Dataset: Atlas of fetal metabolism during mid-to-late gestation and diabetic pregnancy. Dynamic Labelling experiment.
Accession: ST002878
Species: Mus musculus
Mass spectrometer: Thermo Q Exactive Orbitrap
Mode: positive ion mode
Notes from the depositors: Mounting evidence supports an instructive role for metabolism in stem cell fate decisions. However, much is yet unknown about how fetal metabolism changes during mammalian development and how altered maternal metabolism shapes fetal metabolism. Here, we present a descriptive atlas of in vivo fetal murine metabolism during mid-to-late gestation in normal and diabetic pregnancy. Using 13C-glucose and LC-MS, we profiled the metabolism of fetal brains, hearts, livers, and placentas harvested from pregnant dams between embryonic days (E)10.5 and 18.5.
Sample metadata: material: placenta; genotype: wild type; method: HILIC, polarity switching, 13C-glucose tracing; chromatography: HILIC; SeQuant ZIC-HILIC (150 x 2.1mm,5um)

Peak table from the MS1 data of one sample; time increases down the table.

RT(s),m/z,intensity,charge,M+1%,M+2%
481,457.166,2.0e4,-,-,-
481,637.133,2.0e4,-,-,-
481,112.108,1.8e4,-,-,-
481,210.106,1.8e4,-,-,-
481,193.094,1.6e4,-,-,-
481,277.094,1.5e4,-,-,-
481,426.989,1.4e4,-,-,-
481,297.033,1.3e4,-,-,-
481,246.079,1.1e4,-,-,-
481,798.588,1.0e4,-,-,-
481,274.091,9.5e3,-,-,-
481,96.045,8.1e3,-,-,-
481,374.120,7.6e3,-,-,-
481,111.044,7.4e3,-,-,-
481,137.096,5.5e3,-,-,-
481,127.112,5.1e3,-,-,-
484,201.964,7.0e4,-,-,-
484,207.972,2.9e4,-,-,-
484,217.937,2.3e4,-,-,-
484,732.207,1.7e4,-,-,-
484,163.060,1.7e4,-,-,-
484,364.964,1.7e4,-,-,-
484,142.019,1.6e4,-,-,-
484,248.159,1.6e4,-,-,-
484,576.190,1.0e4,-,-,-
484,89.079,5.3e3,-,-,-
487,164.073,8.2e4,-,-,-
487,353.061,7.3e4,-,-,-
487,172.071,5.5e4,-,-,-
487,325.112,5.2e4,-,-,-
487,568.182,4.0e4,1,25,-
487,465.991,2.8e4,-,-,-
487,231.026,2.6e4,-,-,-
487,235.091,2.5e4,-,-,-
487,245.041,2.3e4,-,-,-
487,321.000,2.3e4,-,-,-
487,348.990,2.0e4,-,-,-
487,133.049,1.8e4,-,-,-
487,181.980,1.4e4,-,-,-
487,115.039,1.0e4,-,-,-
487,343.011,1.0e4,-,-,-
487,342.138,8.7e3,-,-,-
487,375.095,6.8e3,-,-,-
487,108.081,5.9e3,-,-,-
491,749.105,6.4e4,-,-,-
491,799.135,3.6e4,-,-,-
491,182.057,3.4e4,-,-,-
491,771.087,2.5e4,-,-,-
491,276.165,2.0e4,-,-,-
491,180.087,2.0e4,-,-,-
491,890.123,1.7e4,-,-,-
491,546.026,1.5e4,-,-,-
491,319.160,1.4e4,-,-,-
491,743.212,1.2e4,-,-,-
491,219.133,1.1e4,-,-,-
491,290.145,1.1e4,-,-,-
491,912.104,1.1e4,-,-,-
491,264.089,1.0e4,-,-,-
491,879.147,5.8e3,-,-,-
491,127.075,5.5e3,-,-,-
494,212.105,5.5e4,-,-,-
494,424.063,5.3e4,-,-,-
494,298.096,5.3e4,-,-,-
494,130.159,4.9e4,-,-,-
494,878.849,2.3e4,-,-,-
494,342.982,2.1e4,-,-,-
494,810.412,2.0e4,-,-,-
494,878.547,1.7e4,2,70,-
494,565.081,1.6e4,-,-,-
494,810.321,1.6e4,-,-,-
494,143.023,1.6e4,-,-,-
494,248.087,1.2e4,-,-,-
494,484.140,8.9e3,-,-,-
494,891.655,7.1e3,-,-,-
497,450.017,8.4e4,-,-,-
497,148.071,6.4e4,-,-,-
497,327.008,6.2e4,-,-,-
497,262.102,4.8e4,-,-,-
497,446.044,4.5e4,-,-,-
497,639.122,4.4e4,-,-,-
497,205.034,4.2e4,-,-,-
497,268.102,4.1e4,-,-,-
497,798.862,3.8e4,-,-,-
497,215.094,3.8e4,-,-,-
497,161.992,3.7e4,-,-,-
497,220.003,3.2e4,-,-,-
497,810.503,3.2e4,-,-,-
497,212.081,2.9e4,-,-,-
497,245.073,2.9e4,-,-,-
497,798.680,2.6e4,-,-,-
497,142.032,2.6e4,-,-,-
497,732.375,2.5e4,-,-,-
497,810.597,2.5e4,-,-,-
497,223.074,2.5e4,-,-,-
497,221.076,2.4e4,-,-,-
497,315.079,2.2e4,-,-,-
497,591.035,2.1e4,-,-,-
497,878.648,2.1e4,-,-,-
497,468.027,2.1e4,-,-,-
497,559.156,2.0e4,-,-,-
